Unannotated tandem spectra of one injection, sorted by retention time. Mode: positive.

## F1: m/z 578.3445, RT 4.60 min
strong (>30%): 494.2541 576.3312 578.3462
medium (5-30%): 135.0549 177.0990 192.0918 240.1352 254.0933 277.1127 278.1539 284.1068 288.0687 296.2152 323.1262 444.2163 445.0975 476.2403 477.2491 488.9620 492.9666 494.1867 494.3221 495.2526 496.2354 499.0402 504.2092 508.6699 575.3110

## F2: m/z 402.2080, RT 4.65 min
strong (>30%): 178.0685 354.1878 355.1921 386.2132 388.2296 402.2102
medium (5-30%): 97.0094 152.0507 161.0455 163.0446 166.0687 192.0831 220.0820 221.0836 222.0919 246.0973 292.2010 300.1377 312.1385 318.1525 336.1806 352.1762 356.2056 370.1818 370.2196 374.2125 384.1999 387.2216

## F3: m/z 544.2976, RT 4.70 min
strong (>30%): 544.2980
medium (5-30%): 195.1102 221.0895 245.0641 248.7228 258.2726 265.1007 274.1388 275.1385 278.1441 287.1643 293.1483 314.1848 315.1839 324.1432 374.1890 441.2651 462.1884 472.2355 472.2881 479.5471 496.2465 498.4843 507.4993 514.2511 525.7872 542.2528 542.3530

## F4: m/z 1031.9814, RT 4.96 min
strong (>30%): 357.0190 463.0598 465.0580 499.0385 501.0343 553.9316
medium (5-30%): 277.1751 358.0245 359.0125 360.0256 464.0662 466.0675 474.1939 479.9873 481.9774 500.0434 502.0395 503.0266 504.0416 515.9728 517.9531 519.9601 551.9301 552.9431 554.9435 555.9327 557.9313 560.3096

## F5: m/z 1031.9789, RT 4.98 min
strong (>30%): 463.0602 465.0614 499.0372 500.0378 501.0350 503.0301 553.9337 555.9271
medium (5-30%): 357.0193 359.0182 360.0169 393.0028 405.1072 464.0675 466.0665 467.0555 468.0517 481.9764 483.9769 502.0388 504.0361 515.9695 518.9581 519.9536 551.9333 554.9297 556.9338 557.9271

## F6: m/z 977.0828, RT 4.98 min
strong (>30%): 463.0594 465.0583 499.0376 501.0350 503.0356
medium (5-30%): 245.1385 256.0478 299.0646 357.0200 358.0215 359.0149 392.9937 413.0632 462.2168 464.0611 466.0647 500.0414 502.0361 504.0337 504.0866
weak (<5%): 208.9977 338.1389 441.0754 445.1978 445.2625 468.0598 503.3287 827.8145

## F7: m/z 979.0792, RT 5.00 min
strong (>30%): 463.0593 465.0576 499.0354 501.0316 502.0312 503.0293
medium (5-30%): 147.1293 195.0459 283.1109 318.1581 357.0152 359.0120 361.0121 368.8398 383.1988 394.9953 438.1752 443.2597 445.0590 445.2522 464.0634 466.0620 500.0399 505.0623 506.0602 622.8209 667.1039 710.4495

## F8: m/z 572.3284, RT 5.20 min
strong (>30%): 570.3264 572.3280
medium (5-30%): 123.0818 128.0795 143.0653 168.1339 201.1184 205.0577 236.1033 254.1717 280.1000 282.1706 288.1519 291.1234 295.1475 332.1533 382.2182 382.2961 402.1819 423.2946 428.2246 472.0932 472.5776 490.2278 492.2364 497.2043 539.0105 542.3484

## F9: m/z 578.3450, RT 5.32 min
strong (>30%): 578.3479
medium (5-30%): 112.0212 143.0634 167.1059 183.0651 199.1562 281.1822 320.1568 323.1801 329.1644 340.0818 377.1501 387.0818 396.2506 444.2005 465.0715 472.3530 476.6577 477.4097 492.2122 498.2391 502.2719 510.3160 548.0687 569.8334 575.9591 576.2830 576.3305

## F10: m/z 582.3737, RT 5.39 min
strong (>30%): 579.3475 582.3741
medium (5-30%): 314.2131 368.1539 457.2253 510.3177 513.3536 580.3574
weak (<5%): 101.0926 158.9649 195.0714 282.3219 301.1752 302.1500 305.1010 315.1098 326.1852 388.0849 394.3159 396.1888 410.2255 421.2585 432.3473 448.2061 466.1771 506.0748 553.9410 566.2194

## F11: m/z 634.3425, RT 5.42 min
strong (>30%): 634.3458
medium (5-30%): 188.1133 202.1217 270.1242 278.1242 388.2049 487.2711 519.4951 631.3666
weak (<5%): 99.0797 115.0781 153.0614 161.0644 179.0964 201.0904 203.1189 203.1558 222.0585 288.1599 322.1541 327.1110 335.1068 383.2191 479.4949 490.7116 508.1497 527.2486 570.2612

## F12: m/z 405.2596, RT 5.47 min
strong (>30%): 405.2593
medium (5-30%): 84.9151 91.0539 99.0797 155.0721 161.0972 172.0062 173.1356 189.0916 192.0891 275.1418 279.2238 290.1361 292.2010 293.1372 310.1727 326.1850 337.2909 341.1065 356.1985 357.2095 375.0428 381.2036 384.1741 388.2079 388.2690 391.2117 402.2790

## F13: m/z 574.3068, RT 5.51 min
strong (>30%): 574.3098
medium (5-30%): 235.1415 288.1567 361.2344 378.2012 500.3094 501.3147 572.3311
weak (<5%): 197.0387 226.1320 248.0266 270.2224 277.1782 286.1670 290.2246 292.1841 315.1133 355.1494 362.1520 399.6889 417.6879 441.2769 480.2231 492.2354 542.8956 571.2858 571.3549 572.2874

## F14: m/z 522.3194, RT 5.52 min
strong (>30%): 93.0684 109.1011 186.0446 186.1260 186.1450 208.1674 226.1799 226.9467 250.0617 256.1757 311.1199 311.2464 333.2427 352.0583 381.2310 383.3634 411.9929 419.2829 420.2828 421.2986 422.1988 435.1819 452.2134 487.9426 496.3359 497.2181 502.3256 522.3173

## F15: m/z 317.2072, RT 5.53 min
strong (>30%): 317.2084
medium (5-30%): 259.1413 260.1536 268.1471 315.1626
weak (<5%): 91.0540 105.0689 134.0601 138.0528 141.0455 155.0425 181.0862 183.0357 188.0766 195.1020 196.2406 218.9183 220.1302 236.1342 251.1125 257.0620 261.1400 275.1321 282.9142 289.1949 299.2202 315.1884 315.2237

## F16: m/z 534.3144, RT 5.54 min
strong (>30%): 194.1175 265.1894 506.3218 507.3261
medium (5-30%): 153.0910 166.0914 166.1219 179.0885 193.0891 208.0843 222.1431 224.1940 234.1780 249.1752 250.1361 267.2113 276.1564 293.1837 311.2057 326.8866 350.1864 376.2119 419.0232 431.3297 479.3253 508.3012 508.3312 532.2842

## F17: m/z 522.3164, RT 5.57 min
strong (>30%): 129.0599 145.0658 153.1009 166.8746 185.0470 208.1675 224.1701 226.1829 249.0871 267.1695 267.2178 281.1361 311.2393 347.1688 371.1873 381.2416 406.3210 412.2677 416.2390 421.3525 425.8335 484.7388 490.2181 494.3127 496.3445 497.3358 498.5111 522.3123

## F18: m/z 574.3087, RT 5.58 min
strong (>30%): 574.3107
medium (5-30%): 288.1564 500.3084 501.3109
weak (<5%): 163.0851 189.0877 220.1669 235.1414 266.1668 289.1600 317.2139 321.1810 322.1788 336.2003 337.2110 362.2066 378.2002 396.2350 404.2580 455.2874 456.2985 490.2239 502.3119 508.3275 555.2567 571.7947 572.2667 572.4319

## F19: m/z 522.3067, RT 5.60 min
strong (>30%): 128.0661 133.1055 136.0468 152.0605 153.0600 161.1024 170.0984 202.1218 205.1235 233.0949 236.1525 241.1545 264.8903 282.1313 306.1343 358.9286 373.2530 375.0314 375.1586 380.1438 385.3766 422.1929 437.2976 464.2245 464.6598 496.3349 497.3319 507.5034

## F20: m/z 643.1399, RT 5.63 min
strong (>30%): 643.1406
medium (5-30%): 186.9250 188.0559 194.0636 197.1391 214.1360 231.1331 248.1644 250.1182 297.9647 310.1421 335.1562 371.1639 372.2038 384.1468 389.9688 398.9410 417.2038 459.2017 531.1307 532.1815 539.8022 543.2060 557.3511 562.3237 596.2948 619.8207 641.3335

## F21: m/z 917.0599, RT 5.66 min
strong (>30%): 433.0523 435.0480 469.0274 471.0224 473.0245
medium (5-30%): 129.0543 188.0551 189.0614 204.0785 208.9892 220.0767 234.1593 352.1495 434.0553 434.1566 436.0543 437.0441 460.2071 466.2822 470.0328 470.1450 472.0226 472.2474 474.0297 475.0233 789.9920 914.4695 915.3983

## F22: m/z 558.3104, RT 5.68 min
strong (>30%): 558.3123
medium (5-30%): 288.1552 388.2094 455.2870
weak (<5%): 87.9343 155.1068 159.1329 189.0889 192.0532 221.0936 222.0979 237.0962 297.1065 311.2338 350.8901 353.2763 363.2167 369.2198 379.1827 389.2128 456.2212 456.2999 476.1901 480.8422 486.2482 489.5966 555.9330 556.2741

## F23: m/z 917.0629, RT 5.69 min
strong (>30%): 226.9406 244.0837 252.1555 433.0490 435.0490 446.2192 470.0356 471.0238 522.3746 526.3111 547.1789 558.3157 559.3185 581.0807 627.2768 677.9583 733.1469 789.9841 910.5801 915.4885
medium (5-30%): 187.1182 323.1799 379.2903 410.2332 431.0811 459.0523 489.1211 807.1323

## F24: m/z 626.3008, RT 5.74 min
strong (>30%): 558.3144 559.3177
medium (5-30%): 560.3162 580.2983
weak (<5%): 217.1960 221.0941 236.0789 253.2819 279.1273 288.1556 310.1376 330.1507 388.2086 420.2034 430.2511 455.2856 456.2578 456.2900 486.2579 487.2496 501.2890 508.2426 509.2267 560.0923 561.3121 581.3010 624.3167 626.3051

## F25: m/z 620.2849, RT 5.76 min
strong (>30%): 304.1223 322.1296 620.2824
medium (5-30%): 141.0289 143.0282 149.0234 157.0337 174.0376 208.0984 224.0883 227.0669 242.1019 260.1276 277.1294 283.1262 305.1224 309.1110 327.1235 343.1552 345.1543 349.2296 421.9816 422.1574 460.7256 520.2319 551.2601 558.3140 574.2815

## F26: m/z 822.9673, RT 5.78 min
strong (>30%): 555.3066 555.8073 822.9694
medium (5-30%): 248.1631 433.3071 556.3105 557.3035 558.3128 574.2791 575.2836
weak (<5%): 220.1681 304.1191 348.2149 434.3044 451.3148 461.2971 462.3026 494.2507 502.2162 508.3360 509.3336 527.2829 536.3270 556.0895 556.8120 557.8050 559.3176 576.2899

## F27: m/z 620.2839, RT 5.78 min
strong (>30%): 304.1206 322.1321 620.2855
medium (5-30%): 149.0210 209.0567 224.0968 234.2115 237.0505 242.1003 252.1116 273.1682 289.2030 291.0933 305.1254 308.1137 309.1103 315.1347 323.1340 326.1227 327.1216 340.1423 373.2531 388.1831 437.2146 455.8265 558.3144 574.2742 575.2785

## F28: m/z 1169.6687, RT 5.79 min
strong (>30%): 634.3458 635.3492
medium (5-30%): 558.3163 559.3158 636.3495 637.2710
weak (<5%): 149.1012 274.1526 327.1098 376.2119 416.2251 420.9483 478.2118 487.2830 494.1804 531.2230 532.9996 556.3160 561.3209 574.2982 590.2532 592.2489 627.3018 629.3188 634.5717 635.7050 637.3596 638.2771

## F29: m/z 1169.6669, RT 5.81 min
strong (>30%): 634.3453 635.3488
medium (5-30%): 558.3107 636.3530
weak (<5%): 196.1342 220.1685 347.0835 436.6820 548.8241 555.2988 559.3130 560.3193 590.2484 591.2510 632.3364 633.0808 633.9825 635.6057 637.2674 637.3551 638.2947 738.2758 1169.6639

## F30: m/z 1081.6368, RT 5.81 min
strong (>30%): 546.3163 547.3174 558.3138 559.3192
medium (5-30%): 190.1249 191.1086 220.1745 221.2003 248.1638 323.1588 390.1932 508.3342 513.6063 531.7505 536.3373 545.2717 545.3019 548.3257 550.2870 550.3381 555.8022 560.3229 629.1711 635.3462 823.4417 860.1572 950.4333 1081.6461

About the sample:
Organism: Cyanobacteria
MS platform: maXis
Preparation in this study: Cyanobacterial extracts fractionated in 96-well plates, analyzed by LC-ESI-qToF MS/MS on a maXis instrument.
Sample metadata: method: LC-ESI-qToF MS/MS, maXis
Data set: Cyanobacteria
